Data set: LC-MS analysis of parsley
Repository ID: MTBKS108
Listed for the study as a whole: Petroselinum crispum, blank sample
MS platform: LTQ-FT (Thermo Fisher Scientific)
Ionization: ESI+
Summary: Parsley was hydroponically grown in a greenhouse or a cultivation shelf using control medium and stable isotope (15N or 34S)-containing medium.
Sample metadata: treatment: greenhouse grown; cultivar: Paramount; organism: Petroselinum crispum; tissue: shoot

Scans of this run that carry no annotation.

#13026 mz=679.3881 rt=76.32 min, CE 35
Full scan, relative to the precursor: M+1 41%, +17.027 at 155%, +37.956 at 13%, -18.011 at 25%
strong (>30%): 516.440 591.457 662.641
medium (5-30%): 251.307 263.251 269.073 272.204 288.299 300.289 301.127 305.335 323.135 334.066 365.028 367.448 377.401 414.235 452.294 456.458 467.146 469.338 533.483 536.331 544.377 602.282 605.818 644.471 657.868

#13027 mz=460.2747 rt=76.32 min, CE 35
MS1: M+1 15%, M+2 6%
strong (>30%): 426.354 426.954
medium (5-30%): 209.055 384.815 425.385
weak (<5%): 207.050 208.140 253.097 297.116

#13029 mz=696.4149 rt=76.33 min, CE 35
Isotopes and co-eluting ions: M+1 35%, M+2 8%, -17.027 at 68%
strong (>30%): 271.228 317.143 341.093 445.520 485.009 500.286 564.897 608.531 637.318 679.322
medium (5-30%): 307.092 309.685 311.241 327.092 363.350 367.094 379.194 398.971 403.292 409.154 453.410 501.391 503.252 535.479 539.460 562.265 611.144 680.128

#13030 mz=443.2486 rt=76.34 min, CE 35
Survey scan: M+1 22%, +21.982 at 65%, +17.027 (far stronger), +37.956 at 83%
strong (>30%): 255.137 294.851 353.304 355.328 397.247 425.313
medium (5-30%): 177.143 197.107 221.075 225.226 252.851 257.039 265.197 267.090 285.308 287.211 313.292 316.341 328.983 331.379 343.013 369.326 389.275 399.282 411.780 413.115 428.320 434.071

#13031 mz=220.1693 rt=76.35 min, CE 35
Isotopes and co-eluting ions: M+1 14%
strong (>30%): 121.977 123.016
medium (5-30%): 104.946 105.983

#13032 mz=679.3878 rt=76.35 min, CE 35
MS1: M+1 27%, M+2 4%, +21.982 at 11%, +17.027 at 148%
strong (>30%): 301.234 431.442 497.916 527.058 591.583 592.470 636.101 653.100 661.957 670.859
medium (5-30%): 191.127 247.971 251.261 339.226 414.940 455.172 466.499 476.152 513.208 518.390 530.943 537.366 553.701 554.668 602.587 606.404 618.252 662.732

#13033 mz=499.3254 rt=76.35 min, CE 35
strong (>30%): 337.282 445.460 481.188
medium (5-30%): 200.979 223.155 245.138 261.231 263.310 305.378 309.240 335.345 341.283 345.388 347.341 353.186 367.165 371.371 389.388 407.211 409.149 427.233 441.297 463.316 482.118
weak (<5%): 243.141 329.251 391.364 421.237

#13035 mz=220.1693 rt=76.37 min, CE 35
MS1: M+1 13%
strong (>30%): 122.022 122.982
medium (5-30%): 105.002 106.038

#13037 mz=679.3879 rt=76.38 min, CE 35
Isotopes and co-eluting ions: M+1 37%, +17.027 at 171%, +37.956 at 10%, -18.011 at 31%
strong (>30%): 250.911 590.423 599.307 634.184 661.898 663.242
medium (5-30%): 271.167 272.863 300.992 323.328 331.077 341.241 387.967 394.311 404.342 424.374 489.956 510.403 519.312 551.550 591.902 600.670 607.273 619.495 628.823 636.691 644.406 665.600

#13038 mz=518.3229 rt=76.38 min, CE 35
strong (>30%): 184.026 500.311

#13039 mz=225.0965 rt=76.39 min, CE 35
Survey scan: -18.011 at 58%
strong (>30%): 204.034 207.175
medium (5-30%): 96.929 100.090 104.952 108.858 123.125 138.906 147.099 149.087 160.940 165.050 168.954 178.870 181.146 183.022 183.916 189.026 197.125 208.021 208.994
weak (<5%): 81.110 94.971 108.117 118.897 137.108 163.151 194.179

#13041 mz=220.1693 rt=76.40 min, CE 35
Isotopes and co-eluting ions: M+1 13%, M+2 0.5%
strong (>30%): 121.922 123.035
medium (5-30%): 104.897 105.933

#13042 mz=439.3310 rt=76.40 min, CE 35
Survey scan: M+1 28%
strong (>30%): 220.231
medium (5-30%): 381.216 421.186
weak (<5%): 379.222 421.940

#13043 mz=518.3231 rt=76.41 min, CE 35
strong (>30%): 184.031 500.323

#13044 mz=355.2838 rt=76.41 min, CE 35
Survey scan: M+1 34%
strong (>30%): 337.203
medium (5-30%): 245.233 263.187 314.294
weak (<5%): 265.334 281.080 295.207 296.845 319.223

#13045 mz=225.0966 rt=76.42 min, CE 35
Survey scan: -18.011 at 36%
strong (>30%): 183.969 207.090
medium (5-30%): 99.945 105.045 109.017 123.083 149.059 151.027 154.955 165.152 179.096 181.065 183.061 189.101 195.097 197.074 204.206 208.212 209.085 212.877
weak (<5%): 121.112 163.064 169.193 180.147 201.964 209.845 220.126

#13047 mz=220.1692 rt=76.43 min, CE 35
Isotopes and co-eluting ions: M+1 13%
strong (>30%): 121.971
medium (5-30%): 104.965

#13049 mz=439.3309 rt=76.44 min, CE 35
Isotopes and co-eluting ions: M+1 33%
strong (>30%): 220.137
weak (<5%): 421.262

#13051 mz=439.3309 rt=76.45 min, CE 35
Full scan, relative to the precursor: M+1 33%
strong (>30%): 183.021 195.247 220.262 267.224 339.988 380.314 404.040 408.410 422.169
medium (5-30%): 196.107 198.206 211.070 268.308 281.293 282.271 284.085 296.278 320.149 328.264 343.322 358.386 359.805 376.252 393.992 395.190 397.306 418.012 426.483

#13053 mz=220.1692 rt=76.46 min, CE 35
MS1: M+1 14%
strong (>30%): 121.989
medium (5-30%): 105.063

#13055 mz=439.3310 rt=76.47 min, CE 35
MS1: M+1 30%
strong (>30%): 220.174 422.216
medium (5-30%): 181.214 222.101 250.151 251.279 253.243 278.111 285.916 292.052 304.025 317.797 320.123 322.387 342.221 350.285 352.382 355.739 359.998 364.058 373.804 377.113 384.325 390.455 398.205 399.027 413.407 423.449

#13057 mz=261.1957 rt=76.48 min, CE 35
strong (>30%): 233.040 243.175 246.125
medium (5-30%): 95.056 121.076 147.016 150.912 160.130 177.125 190.984 201.095 206.262 215.173 219.071 222.966 228.965 230.881 235.084 244.113 247.200
weak (<5%): 96.032 133.127 160.834 175.064 216.240 217.175

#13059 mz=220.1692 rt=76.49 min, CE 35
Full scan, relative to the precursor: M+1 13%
strong (>30%): 121.962
medium (5-30%): 105.005

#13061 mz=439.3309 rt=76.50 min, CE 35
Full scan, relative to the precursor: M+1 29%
strong (>30%): 220.206 221.183 422.357
medium (5-30%): 204.178 243.214 249.919 279.243 306.168 310.142 323.196 342.378 363.399 376.286 393.935 423.145 425.394 431.118
weak (<5%): 151.129 165.122 228.219 235.919 267.102 268.213 356.063 391.962

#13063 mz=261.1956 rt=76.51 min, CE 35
strong (>30%): 205.123 219.257 225.018 243.177
medium (5-30%): 115.926 127.069 131.158 133.138 148.940 161.151 163.018 175.157 177.220 180.979 184.014 190.160 190.960 203.175 206.198 213.161 215.151 233.064 242.149 246.213 247.196
weak (<5%): 129.169 144.985 219.929

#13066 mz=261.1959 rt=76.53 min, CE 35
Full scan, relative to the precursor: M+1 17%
strong (>30%): 154.955 202.905 225.170 233.105 243.111 246.042
medium (5-30%): 135.141 137.907 144.837 151.194 161.082 163.142 174.885 176.887 179.077 185.002 186.937 191.157 195.109 204.125 205.067 205.921 215.249 217.263 219.080 225.791 229.067 251.739

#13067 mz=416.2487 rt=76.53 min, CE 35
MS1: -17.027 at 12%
strong (>30%): 381.104 397.990
medium (5-30%): 254.110 279.334 285.143 294.260 306.160 307.024 308.976 380.321 384.413 398.908 400.159 407.067 413.099
weak (<5%): 215.230 216.939 251.249 269.237 287.935 291.317 300.014 326.208 345.189 347.004 356.342 365.754 370.001

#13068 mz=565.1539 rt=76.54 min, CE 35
strong (>30%): 271.093 433.010

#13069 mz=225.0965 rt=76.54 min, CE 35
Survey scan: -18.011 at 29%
strong (>30%): 184.007 203.972 207.039 209.128
medium (5-30%): 97.028 100.055 123.058 147.068 151.029 163.002 165.087 168.956 179.114 183.052 189.147 195.200 197.137
weak (<5%): 109.101 115.100 120.840 126.926 134.962 137.065 153.030 166.946 171.101

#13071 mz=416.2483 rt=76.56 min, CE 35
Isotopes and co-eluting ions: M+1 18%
strong (>30%): 380.412 381.140 398.390
medium (5-30%): 196.016 245.165 252.167 254.168 283.279 302.058 306.771 309.093 312.379 327.202 338.969 367.182 369.890 375.121 379.362 388.186 397.689 399.218
weak (<5%): 209.253 294.327 296.954 352.959 371.381 394.817 397.020

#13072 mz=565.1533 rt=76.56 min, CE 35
strong (>30%): 271.056 433.031
weak (<5%): 403.168

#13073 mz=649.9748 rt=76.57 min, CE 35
strong (>30%): 271.105 603.185 631.058
medium (5-30%): 257.236 269.067 272.079 275.272 350.320 351.229 360.938 371.340 396.147 405.313 437.390 474.496 475.267 477.198 502.167 533.448 575.475 581.402 585.714 587.155 604.018 605.638 631.724 632.604 634.517

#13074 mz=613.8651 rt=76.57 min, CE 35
strong (>30%): 177.221 294.305 296.161 327.118 351.339 353.274 411.451 474.196 511.244 518.108 521.322 525.395 539.412 555.320 560.141 569.367 582.531 595.403 596.394
medium (5-30%): 185.174 309.310 404.276 468.503 537.308 549.220 553.504 567.178 583.613

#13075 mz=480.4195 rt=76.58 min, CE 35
strong (>30%): 183.987 462.364
weak (<5%): 364.263 403.221 423.311

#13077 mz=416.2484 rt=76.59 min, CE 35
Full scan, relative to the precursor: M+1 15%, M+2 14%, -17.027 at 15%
strong (>30%): 380.895 398.432
medium (5-30%): 189.112 251.214 256.096 313.133 327.965 356.131 374.668 399.406
weak (<5%): 189.909 209.865 236.250 282.022 296.024 340.100 342.051 367.142

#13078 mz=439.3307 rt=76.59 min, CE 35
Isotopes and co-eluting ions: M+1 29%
strong (>30%): 220.144 221.163 222.208 423.255
medium (5-30%): 136.980 193.218 194.875 208.844 251.032 255.206 260.773 276.078 279.265 305.292 309.215 311.103 321.275 340.412 353.287 363.856 369.217 381.033 383.144 395.261 405.209 411.172 413.367 432.206

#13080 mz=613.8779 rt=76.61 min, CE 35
strong (>30%): 553.321 595.413 596.435
medium (5-30%): 261.019 265.250 292.915 295.118 307.063 308.255 311.171 326.991 335.238 349.054 351.010 355.019 369.722 395.303 426.229 464.260 471.356 483.183 495.534 499.034 539.086 554.941 581.391 594.774 597.292

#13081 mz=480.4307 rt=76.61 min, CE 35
strong (>30%): 184.103 462.430

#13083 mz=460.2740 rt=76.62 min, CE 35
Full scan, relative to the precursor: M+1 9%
strong (>30%): 424.333 425.025
medium (5-30%): 207.063 263.036 295.072 326.228 350.840 382.906 414.938 442.217 451.720
weak (<5%): 351.726 372.216 379.410 396.301

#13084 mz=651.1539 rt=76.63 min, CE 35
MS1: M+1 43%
strong (>30%): 271.030 519.024
medium (5-30%): 433.133 565.113

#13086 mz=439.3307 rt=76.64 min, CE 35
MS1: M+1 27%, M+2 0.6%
strong (>30%): 220.162 221.141 222.131 423.222
medium (5-30%): 131.050 179.167 197.220 209.098 237.211 251.191 255.212 257.286 267.073 269.051 301.806 309.157 311.196 330.117 330.733 331.730 367.000 367.796 377.271 381.067 382.686 395.367 400.460 406.359

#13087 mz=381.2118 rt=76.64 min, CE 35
strong (>30%): 363.253
medium (5-30%): 207.128 250.998 279.196 293.335 307.362 321.260 365.099
weak (<5%): 181.164 191.085 193.154 195.039 209.044 217.259 263.289 309.259 323.141 325.363 338.843 349.068

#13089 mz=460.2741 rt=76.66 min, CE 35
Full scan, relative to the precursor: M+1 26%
strong (>30%): 424.416 425.089
medium (5-30%): 207.058 294.856 382.835 442.370
weak (<5%): 178.231 278.104

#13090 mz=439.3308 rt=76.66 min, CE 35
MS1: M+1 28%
strong (>30%): 220.122 221.237 222.179 423.260
medium (5-30%): 195.053 197.102 207.079 226.163 233.245 237.036 251.078 267.156 311.184 314.197 315.198 320.802 325.136 331.156 350.228 367.250 368.039 381.097 383.213 386.136 395.274 398.136 409.215
weak (<5%): 281.117

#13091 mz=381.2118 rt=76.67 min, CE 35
strong (>30%): 363.159
medium (5-30%): 251.192 321.236 323.323 335.301 337.384 364.194
weak (<5%): 193.075 206.920 232.177 237.205 339.083

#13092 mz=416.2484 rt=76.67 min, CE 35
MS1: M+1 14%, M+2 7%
strong (>30%): 381.758 399.306
medium (5-30%): 157.064 170.900 195.245 224.145 227.172 234.846 263.206 277.082 278.745 285.092 310.084 329.254 343.162 357.348 371.108 374.439 380.902 400.335
weak (<5%): 185.010 193.103 283.177 287.118 288.041 321.023 344.213 351.128

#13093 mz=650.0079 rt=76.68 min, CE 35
strong (>30%): 270.997 272.108 603.218 604.214 631.385 632.438
medium (5-30%): 199.139 206.085 223.113 305.209 349.986 351.126 363.132 401.287 437.276 446.361 453.520 475.195 491.485 517.221 519.264 561.598 574.373 589.484 605.411 607.269 613.854 617.402

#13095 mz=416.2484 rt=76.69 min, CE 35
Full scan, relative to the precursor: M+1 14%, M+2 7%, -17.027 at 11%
strong (>30%): 381.439 382.069 399.270
medium (5-30%): 199.015 241.113 246.973 251.840 325.308 333.245 339.699 343.342 357.228 379.114 400.209
weak (<5%): 124.847 142.131 143.103 195.129 214.829 222.782 250.899 286.698 310.079 329.307 386.074 387.327

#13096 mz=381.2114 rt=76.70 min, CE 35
strong (>30%): 363.223
medium (5-30%): 201.179 251.146 267.025 293.269 321.157 321.822 323.232 329.320 337.030 338.874 349.429 353.244 362.348
weak (<5%): 147.010 163.096 192.917 295.156

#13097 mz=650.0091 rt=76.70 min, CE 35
strong (>30%): 271.111 350.231 396.097 603.346 631.349
medium (5-30%): 369.230 371.318 398.153 405.389 419.226 430.452 431.370 434.440 450.111 450.901 457.140 475.031 476.160 561.387 575.494 577.216 589.518 594.418 604.461 613.075 617.334 621.248 632.355

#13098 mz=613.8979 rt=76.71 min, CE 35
strong (>30%): 307.213 425.262 499.370 553.329 595.091 596.118
medium (5-30%): 202.991 234.951 295.236 309.155 327.138 334.016 365.232 405.320 421.294 453.256 465.457 473.149 483.299 495.415 509.310 521.781 531.323 538.932 551.623 554.374 567.369 582.140
